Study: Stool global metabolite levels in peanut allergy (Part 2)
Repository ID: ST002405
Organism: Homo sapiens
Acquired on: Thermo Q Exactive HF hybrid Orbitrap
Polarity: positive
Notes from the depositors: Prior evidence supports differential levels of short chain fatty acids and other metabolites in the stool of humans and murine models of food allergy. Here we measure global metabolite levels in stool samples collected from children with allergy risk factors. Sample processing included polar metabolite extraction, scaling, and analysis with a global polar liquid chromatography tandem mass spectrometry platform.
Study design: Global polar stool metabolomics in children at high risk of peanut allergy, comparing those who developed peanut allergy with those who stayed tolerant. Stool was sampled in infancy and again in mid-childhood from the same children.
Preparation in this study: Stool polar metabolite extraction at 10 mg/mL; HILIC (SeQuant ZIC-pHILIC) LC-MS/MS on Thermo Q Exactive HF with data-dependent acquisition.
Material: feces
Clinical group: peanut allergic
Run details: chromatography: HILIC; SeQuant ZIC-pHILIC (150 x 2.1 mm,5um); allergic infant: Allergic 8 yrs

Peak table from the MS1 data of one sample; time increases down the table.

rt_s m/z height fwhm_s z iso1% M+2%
214 292.2119 2.3e5 9 - - -
214 815.5675 2.3e5 8 - - -
214 255.1586 2.1e5 14 - - -
214 302.2065 2.0e5 18 - - -
214 321.1441 1.9e5 28 - - -
214 311.2227 1.9e5 21 - - -
214 329.2325 1.8e5 13 - - -
214 327.2157 1.8e5 15 - - -
214 312.1452 1.8e5 11 - - -
214 336.1913 1.7e5 10 - - -
214 302.1964 1.7e5 9 - - -
214 318.2273 1.7e5 8 - - -
214 266.1383 1.6e5 13 - - -
214 325.1751 1.6e5 16 - - -
214 288.1805 1.6e5 19 - - -
214 271.1653 1.5e5 9 - - -
214 452.3110 1.5e5 13 - - -
214 321.1804 1.4e5 9 - - -
214 440.2998 1.3e5 19 - - -
214 167.1070 1.3e5 17 - - -
214 441.2830 1.2e5 16 - - -
214 332.2177 1.2e5 13 - - -
214 299.1604 1.2e5 9 - - -
214 542.2862 1.1e5 8 - - -
214 331.2473 1.1e5 13 - - -
214 291.1951 1.1e5 12 - - -
216 254.1500 4.4e5 13 - - -
216 408.3128 3.6e5 7 - - -
216 222.1126 3.2e5 21 - - -
216 273.1233 2.7e5 9 - - -
216 245.1494 2.2e5 13 - - -
216 258.1338 2.2e5 13 - - -
216 218.1389 2.1e5 14 - - -
216 291.1713 2.1e5 7 - - -
216 225.1234 2.0e5 25 - - -
216 263.1392 2.0e5 25 - - -
216 302.2084 1.9e5 12 - - -
216 375.2907 1.9e5 6 - - -
216 204.1235 1.7e5 28 - - -
216 293.2127 1.5e5 8 - - -
216 426.4811 1.4e5 9 - - -
216 259.1653 1.4e5 19 - - -
216 326.1433 1.3e5 16 - - -
216 371.2443 1.2e5 9 - - -
216 212.1283 1.2e5 18 - - -
216 305.1498 1.2e5 9 - - -
216 303.1352 1.1e5 9 - - -
216 262.1652 1.1e5 14 - - -
216 280.1175 1.1e5 22 - - -
218 307.1659 6.9e5 11 1 18 -
218 209.1175 4.9e5 25 - - -
218 239.1391 4.6e5 34 - - -
218 229.1439 3.5e5 15 - - -
218 211.1331 3.3e5 25 - - -
218 227.1279 2.2e5 20 - - -
218 247.1657 1.9e5 12 - - -
218 240.1228 1.5e5 27 - - -
218 331.1306 1.4e5 21 - - -
218 86.0970 1.3e5 25 - - -
218 136.0762 1.1e5 32 - - -
218 185.1176 1.1e5 30 - - -
218 296.1601 1.1e5 18 - - -
219 307.1642 3.5e5 30 1 35 -
219 258.1486 1.5e5 19 - - -
219 275.1604 1.1e5 16 - - -
221 136.0220 3.7e5 16 - - -
221 173.0749 2.9e5 13 - - -
221 208.0973 2.8e5 31 - - -
221 192.1598 2.4e5 21 - - -
221 158.1180 2.3e5 15 - - -
221 254.1506 2.2e5 25 - - -
221 304.1753 1.2e5 20 - - -
223 184.0972 3.9e5 32 - - -
223 152.1285 2.4e5 39 - - -
223 227.1280 1.9e5 27 - - -
223 156.1024 1.8e5 29 - - -
223 245.1507 1.4e5 45 - - -
223 258.1341 1.4e5 45 - - -
224 212.1494 5.3e5 16 - - -
224 256.1763 2.9e5 9 - - -
224 216.1230 1.2e5 11 - - -
226 144.0481 7.1e5 15 - - -
226 132.1023 4.1e5 41 - - -
226 165.0485 3.2e5 13 - - -
226 185.1288 2.6e5 25 - - -
226 164.0709 1.8e5 37 - - -
226 88.0765 1.4e5 13 - - -
226 266.1400 1.3e5 26 - - -
226 178.0867 1.1e5 27 - - -
228 210.0764 6.1e5 25 - - -
228 364.2676 3.4e5 20 - - -
228 347.2410 1.6e5 37 1 27 -
228 263.1404 1.5e5 50 - - -
228 295.1643 1.4e5 25 - - -
228 347.2443 1.3e5 31 1 34 -
229 142.0867 3.4e5 22 - - -
229 364.2708 2.9e5 25 - - -
229 592.3250 2.6e5 10 - - -
229 252.1333 1.8e5 24 - - -
229 244.1176 1.8e5 10 - - -
